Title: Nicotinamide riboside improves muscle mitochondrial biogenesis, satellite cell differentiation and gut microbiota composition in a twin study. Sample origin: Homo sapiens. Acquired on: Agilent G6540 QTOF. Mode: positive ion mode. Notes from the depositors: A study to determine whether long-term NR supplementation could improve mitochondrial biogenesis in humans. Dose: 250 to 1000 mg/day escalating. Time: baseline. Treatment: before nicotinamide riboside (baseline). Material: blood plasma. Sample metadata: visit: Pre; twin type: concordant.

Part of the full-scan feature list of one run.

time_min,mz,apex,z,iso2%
0.47,637.512,3.6e3,-,-
0.47,491.372,3.3e3,-,-
0.47,417.227,3.2e3,-,-
0.48,415.212,2.9e4,1,-
0.48,351.264,2.4e4,1,-
0.48,315.134,2.1e4,-,-
0.48,432.238,1.8e4,-,-
0.48,183.078,1.3e4,-,-
0.48,512.415,1.2e4,1,-
0.48,408.121,1.2e4,-,-
0.48,324.202,1.1e4,-,-
0.48,400.076,9.8e3,-,-
0.48,163.075,9.6e3,-,-
0.48,556.442,8.8e3,-,-
0.48,698.360,6.5e3,-,-
0.48,604.213,6.2e3,-,-
0.48,672.379,5.6e3,-,-
0.48,601.267,5.6e3,-,-
0.48,603.215,5.4e3,-,-
0.48,628.353,5.3e3,-,-
0.48,600.469,4.6e3,-,-
0.48,417.336,2.9e3,-,-
0.49,362.118,1.5e6,1,5
0.49,387.194,1.1e5,1,-
0.49,207.159,4.5e4,-,-
0.49,230.085,2.1e4,-,-
0.49,431.232,1.9e4,-,-
0.49,200.165,1.8e4,-,-
0.49,431.316,1.4e4,1,-
0.49,376.096,8.4e3,-,-
0.49,224.186,7.6e3,-,-
0.49,131.106,6.4e3,-,-
0.49,198.095,5.0e3,-,-
0.49,109.101,4.8e3,-,-
0.49,804.458,4.5e3,-,-
0.49,298.156,4.1e3,-,-
0.49,150.091,3.6e3,-,-
0.49,512.270,3.6e3,-,-
0.49,426.037,3.3e3,-,-
0.50,330.127,3.8e4,1,-
